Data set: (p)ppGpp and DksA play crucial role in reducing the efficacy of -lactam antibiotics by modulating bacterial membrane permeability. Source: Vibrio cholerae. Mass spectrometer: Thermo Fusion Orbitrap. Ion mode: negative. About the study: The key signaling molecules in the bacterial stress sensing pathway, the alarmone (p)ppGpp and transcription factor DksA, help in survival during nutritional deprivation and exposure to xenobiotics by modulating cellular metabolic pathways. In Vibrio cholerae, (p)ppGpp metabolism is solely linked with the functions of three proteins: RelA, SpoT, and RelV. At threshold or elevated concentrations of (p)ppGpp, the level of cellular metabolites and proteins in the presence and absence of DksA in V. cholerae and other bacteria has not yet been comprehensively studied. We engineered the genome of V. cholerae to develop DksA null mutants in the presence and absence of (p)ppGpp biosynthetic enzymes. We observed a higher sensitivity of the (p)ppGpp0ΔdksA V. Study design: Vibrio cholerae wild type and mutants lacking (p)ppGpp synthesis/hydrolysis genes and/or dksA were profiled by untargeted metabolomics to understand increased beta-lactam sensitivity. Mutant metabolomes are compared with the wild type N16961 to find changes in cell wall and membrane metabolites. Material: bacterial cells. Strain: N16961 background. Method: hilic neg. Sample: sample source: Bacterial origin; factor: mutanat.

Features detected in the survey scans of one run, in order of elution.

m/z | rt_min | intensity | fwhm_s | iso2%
125.8990 | 6.08 | 7.6e3 | 14 | -
181.9859 | 6.08 | 7.3e3 | 9 | -
133.0284 | 6.08 | 7.1e3 | 7 | -
257.2399 | 6.08 | 5.2e3 | 16 | -
312.1723 | 6.08 | 4.4e3 | 34 | -
260.0890 | 6.11 | 5.4e4 | 7 | -
282.1196 | 6.11 | 5.0e4 | 11 | -
344.0403 | 6.11 | 4.2e4 | 7 | -
134.8647 | 6.11 | 3.9e4 | 9 | -
175.0724 | 6.11 | 3.5e4 | 7 | -
574.0597 | 6.11 | 3.2e4 | 9 | -
123.9019 | 6.11 | 3.0e4 | 11 | -
215.1038 | 6.11 | 2.8e4 | 7 | -
213.0170 | 6.11 | 2.6e4 | 11 | -
134.8659 | 6.11 | 2.3e4 | 11 | -
544.0487 | 6.11 | 1.8e4 | 7 | -
125.9001 | 6.11 | 1.2e4 | 14 | -
226.9963 | 6.11 | 1.0e4 | 12 | -
440.0886 | 6.11 | 1.0e4 | 7 | -
241.0944 | 6.11 | 9.1e3 | 12 | -
256.0230 | 6.11 | 7.2e3 | 11 | -
153.0304 | 6.11 | 4.6e3 | 44 | -
343.0500 | 6.14 | 5.7e4 | 7 | -
318.0597 | 6.14 | 4.7e4 | 5 | -
354.0614 | 6.14 | 4.6e4 | 7 | -
88.9879 | 6.14 | 2.8e4 | 28 | -
205.0354 | 6.14 | 2.8e4 | 23 | -
531.0651 | 6.14 | 2.5e4 | 7 | -
444.0235 | 6.14 | 2.5e4 | 7 | -
98.9557 | 6.14 | 2.3e4 | 7 | -
231.0988 | 6.14 | 1.9e4 | 7 | -
620.0539 | 6.14 | 1.8e4 | 7 | -
603.0040 | 6.14 | 1.6e4 | 7 | -
670.1650 | 6.14 | 1.1e4 | 7 | -
398.5456 | 6.14 | 1.1e4 | 9 | -
110.9851 | 6.14 | 1.0e4 | 11 | -
136.9644 | 6.14 | 9.8e3 | 25 | -
499.1073 | 6.17 | 5.5e4 | 7 | -
363.6109 | 6.17 | 2.8e4 | 7 | -
405.0916 | 6.17 | 2.5e4 | 7 | -
274.1047 | 6.17 | 2.2e4 | 9 | -
257.0070 | 6.17 | 1.8e4 | 21 | -
398.0535 | 6.17 | 1.8e4 | 12 | -
305.0280 | 6.17 | 1.0e4 | 7 | -
185.0568 | 6.17 | 9.4e3 | 7 | -
132.9000 | 6.17 | 6.1e3 | 28 | -
535.5863 | 6.20 | 5.0e4 | 9 | -
603.6611 | 6.20 | 4.3e4 | 7 | -
687.1075 | 6.20 | 3.0e4 | 9 | -
304.1152 | 6.20 | 3.0e4 | 11 | -
271.0340 | 6.20 | 2.6e4 | 7 | -
518.0697 | 6.20 | 2.4e4 | 7 | -
347.0531 | 6.20 | 2.3e4 | 12 | -
728.2290 | 6.20 | 2.2e4 | 7 | -
475.0628 | 6.20 | 2.0e4 | 7 | -
360.9847 | 6.20 | 2.0e4 | 11 | -
343.0203 | 6.20 | 1.8e4 | 7 | -
329.0306 | 6.20 | 1.7e4 | 11 | -
495.0426 | 6.20 | 1.6e4 | 7 | -
554.0624 | 6.20 | 1.3e4 | 7 | -
606.6548 | 6.20 | 1.2e4 | 7 | -
169.8761 | 6.20 | 1.0e4 | 16 | -
428.0591 | 6.20 | 9.9e3 | 9 | -
401.0259 | 6.20 | 7.5e3 | 9 | -
165.0192 | 6.23 | 5.6e4 | 55 | -
178.0720 | 6.23 | 4.6e4 | 14 | -
419.9886 | 6.23 | 3.3e4 | 9 | -
482.1023 | 6.23 | 2.4e4 | 7 | -
244.9391 | 6.23 | 2.1e4 | 7 | -
246.0175 | 6.23 | 2.1e4 | 37 | -
318.5119 | 6.23 | 1.9e4 | 9 | -
363.0350 | 6.23 | 1.9e4 | 9 | -
442.0525 | 6.23 | 1.8e4 | 9 | -
633.6196 | 6.23 | 1.3e4 | 7 | -
283.1050 | 6.23 | 1.3e4 | 7 | -
230.5299 | 6.23 | 1.2e4 | 7 | -
175.0611 | 6.23 | 7.7e3 | 53 | -
542.0101 | 6.23 | 7.5e3 | 12 | -
638.0311 | 6.23 | 6.3e3 | 7 | -
463.9784 | 6.23 | 5.6e3 | 9 | -
290.0996 | 6.26 | 5.6e4 | 7 | -
164.0386 | 6.26 | 4.2e4 | 7 | -
108.9018 | 6.26 | 3.5e4 | 9 | -
227.1038 | 6.26 | 2.8e4 | 7 | -
604.0703 | 6.26 | 2.3e4 | 7 | -
110.8988 | 6.26 | 2.2e4 | 9 | -
384.9958 | 6.26 | 2.1e4 | 7 | -
220.9711 | 6.26 | 1.9e4 | 9 | -
92.9278 | 6.26 | 1.7e4 | 11 | -
203.0674 | 6.26 | 1.5e4 | 14 | -
462.0669 | 6.26 | 9.0e3 | 9 | -
306.0499 | 6.26 | 6.8e3 | 7 | -
222.9417 | 6.26 | 6.4e3 | 16 | -
171.0661 | 6.26 | 5.9e3 | 51 | -
458.9617 | 6.26 | 5.0e3 | 7 | -
332.9552 | 6.29 | 2.8e4 | 7 | -
341.0256 | 6.29 | 1.4e4 | 7 | -
306.9393 | 6.29 | 1.4e4 | 9 | -
431.0362 | 6.29 | 1.2e4 | 7 | -
127.0512 | 6.29 | 1.1e4 | 7 | -
468.8879 | 6.29 | 1.1e4 | 7 | -
481.9889 | 6.29 | 1.0e4 | 14 | -
361.0669 | 6.29 | 8.3e3 | 9 | -
364.9449 | 6.29 | 7.9e3 | 9 | -
151.0400 | 6.29 | 5.8e3 | 55 | -
394.9554 | 6.32 | 5.3e4 | 12 | -
444.0330 | 6.32 | 4.8e4 | 18 | -
268.9835 | 6.32 | 4.5e4 | 12 | -
289.0332 | 6.32 | 4.0e4 | 14 | -
402.9951 | 6.32 | 3.3e4 | 14 | -
326.9889 | 6.32 | 3.1e4 | 11 | -
421.0057 | 6.32 | 2.8e4 | 11 | -
530.8884 | 6.32 | 2.5e4 | 9 | -
519.0525 | 6.32 | 2.1e4 | 9 | -
445.0166 | 6.32 | 1.8e4 | 9 | -
398.0260 | 6.32 | 1.2e4 | 9 | -
363.0480 | 6.32 | 1.1e4 | 9 | -
457.9775 | 6.32 | 9.7e3 | 9 | -
555.9545 | 6.32 | 9.3e3 | 7 | -
404.9165 | 6.32 | 7.6e3 | 9 | -
410.0275 | 6.32 | 7.6e3 | 18 | -
366.9605 | 6.32 | 7.1e3 | 9 | -
650.8472 | 6.32 | 6.5e3 | 11 | -
387.0103 | 6.32 | 6.3e3 | 9 | -
604.8211 | 6.32 | 4.8e3 | 9 | -
492.9324 | 6.35 | 4.3e4 | 11 | -
420.0217 | 6.35 | 4.3e4 | 9 | -
460.0279 | 6.35 | 3.7e4 | 9 | -
166.9750 | 6.35 | 3.2e4 | 16 | -
291.0836 | 6.35 | 3.0e4 | 9 | -
454.9766 | 6.35 | 2.4e4 | 9 | -
400.0068 | 6.35 | 2.3e4 | 11 | -
590.9096 | 6.35 | 2.2e4 | 11 | -
497.9838 | 6.35 | 2.1e4 | 9 | -
113.0355 | 6.35 | 1.9e4 | 9 | -
266.9678 | 6.35 | 1.8e4 | 11 | -
236.9572 | 6.35 | 1.7e4 | 9 | -
229.0231 | 6.35 | 1.7e4 | 5 | -
554.1233 | 6.35 | 1.4e4 | 7 | -
252.9522 | 6.35 | 1.4e4 | 7 | -
282.9628 | 6.35 | 1.4e4 | 7 | -
726.8426 | 6.35 | 1.4e4 | 7 | -
234.9006 | 6.35 | 1.2e4 | 12 | -
390.9007 | 6.35 | 1.2e4 | 30 | -
378.9815 | 6.35 | 1.1e4 | 11 | -
196.9508 | 6.35 | 1.1e4 | 9 | -
836.6548 | 6.35 | 1.1e4 | 9 | -
666.8211 | 6.35 | 8.8e3 | 12 | -
476.9583 | 6.35 | 8.4e3 | 9 | -
245.0335 | 6.35 | 7.9e3 | 25 | -
164.9569 | 6.35 | 7.7e3 | 20 | -
612.8916 | 6.35 | 7.5e3 | 7 | -
246.9502 | 6.35 | 7.2e3 | 16 | -
782.7255 | 6.35 | 6.8e3 | 7 | -
323.0418 | 6.35 | 4.9e3 | 9 | -
121.0391 | 6.35 | 4.9e3 | 43 | -
466.8123 | 6.38 | 5.6e4 | 16 | -
196.8949 | 6.38 | 5.3e4 | 9 | -
312.0257 | 6.38 | 5.2e4 | 7 | -
564.7894 | 6.38 | 4.9e4 | 9 | -
214.8919 | 6.38 | 3.5e4 | 16 | -
98.9737 | 6.38 | 2.6e4 | 14 | -
526.8335 | 6.38 | 2.6e4 | 9 | -
174.9469 | 6.38 | 2.5e4 | 16 | -
700.7224 | 6.38 | 2.5e4 | 9 | -
161.0454 | 6.38 | 2.4e4 | 12 | -
662.7663 | 6.38 | 2.2e4 | 9 | -
586.7716 | 6.38 | 2.1e4 | 12 | -
548.8155 | 6.38 | 2.1e4 | 11 | -
412.8827 | 6.38 | 2.1e4 | 41 | -
628.8654 | 6.38 | 2.0e4 | 11 | -
199.0013 | 6.38 | 1.5e4 | 12 | -
198.9179 | 6.38 | 1.4e4 | 16 | -
385.0656 | 6.38 | 1.3e4 | 7 | -
649.1010 | 6.38 | 1.3e4 | 9 | -
421.0755 | 6.38 | 1.2e4 | 9 | -
798.6990 | 6.38 | 1.2e4 | 9 | -
306.0667 | 6.38 | 1.1e4 | 11 | -
646.7927 | 6.38 | 1.0e4 | 7 | -
173.0931 | 6.38 | 9.6e3 | 18 | -
442.0173 | 6.38 | 7.8e3 | 21 | -
221.0668 | 6.38 | 7.8e3 | 11 | -
158.9254 | 6.38 | 7.7e3 | 7 | -
514.9142 | 6.38 | 7.4e3 | 11 | -
296.9785 | 6.38 | 6.1e3 | 12 | -
336.8878 | 6.38 | 6.0e3 | 39 | -
731.8935 | 6.38 | 5.8e3 | 7 | -
213.0041 | 6.38 | 5.8e3 | 14 | -
110.0246 | 6.38 | 5.8e3 | 117 | -
141.0920 | 6.38 | 5.5e3 | 51 | -
223.0824 | 6.38 | 4.8e3 | 35 | -
702.7207 | 6.38 | 4.6e3 | 11 | -
314.9057 | 6.41 | 4.2e4 | 25 | -
216.9285 | 6.41 | 3.7e4 | 14 | -
602.7456 | 6.41 | 3.2e4 | 12 | -
450.8385 | 6.41 | 2.5e4 | 16 | -
684.7482 | 6.41 | 2.0e4 | 9 | -
310.0214 | 6.41 | 1.7e4 | 7 | -
640.7015 | 6.41 | 1.6e4 | 16 | -
349.9816 | 6.41 | 1.6e4 | 7 | -
722.7047 | 6.41 | 1.3e4 | 12 | -
402.0112 | 6.41 | 9.1e3 | 21 | -
390.8174 | 6.41 | 8.5e3 | 18 | -
506.7662 | 6.41 | 8.1e3 | 18 | -
95.0249 | 6.41 | 7.1e3 | 58 | -
136.0402 | 6.41 | 6.4e3 | 51 | -
858.6364 | 6.41 | 5.7e3 | 7 | -
115.0763 | 6.44 | 3.7e4 | 87 | -
210.0652 | 6.44 | 3.1e4 | 7 | -
312.8690 | 6.44 | 1.3e4 | 16 | -
738.6789 | 6.44 | 1.2e4 | 12 | -
196.9448 | 6.44 | 1.2e4 | 25 | -
212.0622 | 6.44 | 1.1e4 | 7 | -
350.8248 | 6.44 | 1.0e4 | 16 | -
760.6603 | 6.44 | 9.3e3 | 14 | -
776.6341 | 6.44 | 8.6e3 | 12 | -
285.0859 | 6.44 | 8.4e3 | 9 | -
662.6831 | 6.44 | 8.3e3 | 11 | -
252.0393 | 6.44 | 7.4e3 | 11 | -
604.7437 | 6.44 | 7.0e3 | 9 | -
874.6106 | 6.44 | 6.4e3 | 9 | -
118.0409 | 6.44 | 6.0e3 | 53 | -
213.1860 | 6.44 | 5.6e3 | 50 | -
490.7924 | 6.44 | 4.9e3 | 7 | -
642.6997 | 6.44 | 4.6e3 | 12 | -
346.9282 | 6.44 | 4.4e3 | 25 | -
389.1681 | 6.47 | 4.9e4 | 7 | -
289.1156 | 6.47 | 4.2e4 | 7 | -
352.8615 | 6.47 | 3.8e4 | 20 | -
504.7683 | 6.47 | 3.3e4 | 18 | -
488.7944 | 6.47 | 2.5e4 | 16 | -
180.9309 | 6.47 | 2.0e4 | 25 | -
624.7274 | 6.47 | 1.8e4 | 14 | -
332.8778 | 6.47 | 1.4e4 | 20 | -
580.6988 | 6.47 | 9.7e3 | 21 | -
288.8246 | 6.47 | 8.3e3 | 23 | -
542.7242 | 6.47 | 8.2e3 | 18 | -
608.7534 | 6.47 | 7.3e3 | 9 | -
678.6566 | 6.47 | 5.1e3 | 11 | -
339.2002 | 6.47 | 4.9e3 | 48 | -
135.0302 | 6.47 | 4.6e3 | 35 | -
425.0809 | 6.50 | 3.8e4 | 9 | -
172.8990 | 6.50 | 2.9e4 | 27 | -
686.1599 | 6.50 | 2.7e4 | 9 | -
342.5762 | 6.50 | 2.2e4 | 7 | -
308.8326 | 6.50 | 2.0e4 | 25 | -
444.7654 | 6.50 | 1.8e4 | 18 | -
578.7011 | 6.50 | 1.6e4 | 14 | -
268.8794 | 6.50 | 1.3e4 | 27 | -
428.7914 | 6.50 | 1.2e4 | 23 | -
562.7271 | 6.50 | 1.2e4 | 18 | -
526.7502 | 6.50 | 1.1e4 | 14 | -
406.7913 | 6.50 | 1.1e4 | 20 | -
316.8640 | 6.50 | 8.5e3 | 28 | -
448.7760 | 6.50 | 6.7e3 | 20 | -
538.6828 | 6.50 | 6.5e3 | 12 | -
127.0147 | 6.50 | 6.5e3 | 25 | -
616.6569 | 6.50 | 6.4e3 | 11 | -
222.9681 | 6.50 | 6.4e3 | 32 | -
482.7214 | 6.50 | 6.3e3 | 16 | -
166.0226 | 6.50 | 5.9e3 | 44 | -
654.6312 | 6.50 | 5.6e3 | 12 | -
714.6337 | 6.50 | 5.6e3 | 14 | -
270.8768 | 6.50 | 5.4e3 | 16 | -
390.2947 | 6.50 | 5.2e3 | 9 | -
652.6340 | 6.50 | 4.6e3 | 11 | -
99.9256 | 6.50 | 4.4e3 | 35 | -
338.9890 | 6.52 | 4.4e4 | 27 | -
318.1309 | 6.52 | 4.3e4 | 7 | -
178.0720 | 6.52 | 4.1e4 | 11 | -
442.7680 | 6.52 | 2.9e4 | 20 | -
154.9282 | 6.52 | 2.9e4 | 30 | -
290.8613 | 6.52 | 2.8e4 | 35 | -
426.7940 | 6.52 | 2.2e4 | 18 | -
380.7678 | 6.52 | 1.8e4 | 25 | -
109.0406 | 6.52 | 1.2e4 | 53 | -
156.9252 | 6.52 | 1.1e4 | 23 | -
480.7239 | 6.52 | 1.0e4 | 20 | -
516.7007 | 6.52 | 9.1e3 | 18 | -
418.7237 | 6.52 | 8.6e3 | 16 | -
244.8349 | 6.52 | 7.6e3 | 23 | -
518.6980 | 6.52 | 7.6e3 | 18 | -
472.8203 | 6.52 | 7.4e3 | 14 | -
404.7471 | 6.52 | 7.0e3 | 32 | -
410.8202 | 6.52 | 6.3e3 | 27 | -
600.6830 | 6.52 | 6.1e3 | 11 | -
246.8321 | 6.52 | 6.0e3 | 27 | -
473.2184 | 6.52 | 5.8e3 | 58 | -
402.7497 | 6.52 | 5.7e3 | 32 | -
306.8352 | 6.55 | 4.4e4 | 34 | -
92.9278 | 6.55 | 3.5e4 | 32 | -
292.8586 | 6.55 | 1.1e4 | 41 | -
366.8564 | 6.55 | 9.8e3 | 25 | -
500.7268 | 6.55 | 9.0e3 | 18 | -
502.7242 | 6.55 | 7.7e3 | 23 | -
564.7246 | 6.55 | 7.7e3 | 18 | -
540.6803 | 6.55 | 7.2e3 | 12 | -
252.9054 | 6.55 | 7.1e3 | 30 | -
420.7211 | 6.55 | 6.5e3 | 32 | -
368.8539 | 6.55 | 5.9e3 | 18 | -
342.8120 | 6.55 | 5.3e3 | 16 | -
466.7476 | 6.55 | 5.1e3 | 16 | -
309.1710 | 6.55 | 5.0e3 | 28 | -
638.6571 | 6.55 | 4.6e3 | 18 | -
404.8123 | 6.58 | 2.4e4 | 28 | -
388.8384 | 6.58 | 2.0e4 | 34 | -
214.1562 | 6.58 | 2.0e4 | 11 | -
364.7939 | 6.58 | 1.5e4 | 28 | -
382.7652 | 6.58 | 1.4e4 | 30 | -
464.7499 | 6.58 | 1.3e4 | 20 | -
406.8098 | 6.58 | 1.2e4 | 37 | -
276.9499 | 6.58 | 1.1e4 | 37 | -
130.9571 | 6.58 | 1.1e4 | 16 | -
99.0086 | 6.58 | 1.1e4 | 58 | -
510.8600 | 6.58 | 9.7e3 | 30 | -
260.1617 | 6.58 | 8.0e3 | 9 | -
430.8547 | 6.58 | 7.9e3 | 50 | -
480.7424 | 6.58 | 7.8e3 | 32 | -
379.2314 | 6.58 | 7.1e3 | 28 | -
456.6979 | 6.58 | 5.6e3 | 30 | -
454.7005 | 6.58 | 5.4e3 | 30 | -
270.2158 | 6.58 | 4.4e3 | 37 | -
366.7910 | 6.61 | 1.1e4 | 30 | -
274.8874 | 6.61 | 7.6e3 | 34 | -
194.9058 | 6.61 | 7.1e3 | 28 | -
396.9089 | 6.61 | 6.4e3 | 30 | -
80.9166 | 6.61 | 5.8e3 | 16 | -
78.9187 | 6.61 | 5.2e3 | 37 | -
173.0818 | 6.61 | 4.9e3 | 57 | -
320.7647 | 6.61 | 4.9e3 | 21 | -
156.0012 | 6.61 | 4.7e3 | 12 | -
137.8918 | 6.61 | 4.4e3 | 20 | -
258.0386 | 6.64 | 1.6e4 | 14 | -
282.7908 | 6.64 | 1.1e4 | 34 | -
502.7896 | 6.64 | 1.0e4 | 32 | -
266.8169 | 6.64 | 9.4e3 | 27 | -
540.7454 | 6.64 | 8.3e3 | 23 | -
112.8959 | 6.64 | 7.7e3 | 32 | -
372.8645 | 6.64 | 7.2e3 | 30 | -
119.9468 | 6.64 | 7.0e3 | 28 | -
92.0252 | 6.64 | 5.8e3 | 48 | -
376.9449 | 6.64 | 5.8e3 | 34 | -
158.0821 | 6.64 | 5.8e3 | 43 | -
600.7668 | 6.64 | 5.5e3 | 30 | -
135.0309 | 6.64 | 5.4e3 | 32 | -
112.9991 | 6.64 | 4.8e3 | 48 | -
406.9496 | 6.64 | 4.7e3 | 28 | -
143.9154 | 6.67 | 1.1e4 | 30 | -
464.7683 | 6.67 | 9.9e3 | 30 | -
268.8141 | 6.67 | 7.8e3 | 27 | -
284.7881 | 6.67 | 7.7e3 | 32 | -
504.7870 | 6.67 | 7.0e3 | 30 | -
102.9566 | 6.67 | 6.0e3 | 30 | -
135.9708 | 6.67 | 5.9e3 | 50 | -
622.7494 | 6.67 | 5.2e3 | 30 | -
538.7011 | 6.67 | 4.4e3 | 18 | -
563.1832 | 6.70 | 3.0e4 | 9 | -
503.1621 | 6.70 | 2.3e4 | 9 | -
390.8359 | 6.70 | 1.0e4 | 32 | -
348.8200 | 6.70 | 7.2e3 | 25 | -
93.0092 | 6.70 | 6.1e3 | 51 | -
318.7675 | 6.70 | 4.9e3 | 12 | -
248.1738 | 6.70 | 4.4e3 | 37 | -
110.8988 | 6.73 | 4.5e4 | 34 | -
157.0869 | 6.73 | 3.2e4 | 220 | -
666.1102 | 6.73 | 2.8e4 | 7 | -
178.8404 | 6.73 | 1.1e4 | 48 | -
123.0086 | 6.73 | 6.7e3 | 53 | -
110.8999 | 6.73 | 5.8e3 | 28 | -
438.7265 | 6.73 | 5.2e3 | 27 | -
113.0606 | 6.73 | 5.0e3 | 51 | -
132.0202 | 6.73 | 4.9e3 | 37 | -
127.0399 | 6.73 | 4.9e3 | 30 | -
134.8945 | 6.76 | 4.9e4 | 14 | -
254.8848 | 6.76 | 1.8e4 | 27 | -
345.1782 | 6.76 | 1.7e4 | 7 | -
169.8772 | 6.76 | 1.7e4 | 51 | -
174.9924 | 6.76 | 1.3e4 | 53 | -
346.7887 | 6.76 | 1.1e4 | 35 | -
135.9208 | 6.76 | 1.0e4 | 32 | -
270.9162 | 6.76 | 7.3e3 | 23 | -
213.1497 | 6.76 | 7.0e3 | 51 | -
470.8416 | 6.76 | 6.7e3 | 25 | -
440.7238 | 6.76 | 6.6e3 | 27 | -
171.8742 | 6.76 | 6.1e3 | 53 | -
173.1182 | 6.76 | 6.0e3 | 30 | -
163.0400 | 6.76 | 5.4e3 | 48 | -
568.8185 | 6.76 | 5.3e3 | 23 | -
163.0763 | 6.76 | 5.0e3 | 25 | -
378.2280 | 6.79 | 3.3e4 | 32 | -
94.9249 | 6.79 | 2.3e4 | 32 | -
167.8775 | 6.79 | 1.8e4 | 60 | -
344.7912 | 6.79 | 1.3e4 | 35 | -
217.1195 | 6.79 | 1.2e4 | 7 | -
380.2251 | 6.79 | 1.2e4 | 30 | -
584.7927 | 6.79 | 9.2e3 | 28 | -
524.7718 | 6.79 | 7.1e3 | 37 | -
134.9444 | 6.79 | 6.4e3 | 21 | -
164.0211 | 6.79 | 5.1e3 | 35 | -
91.0300 | 6.82 | 1.3e4 | 197 | -
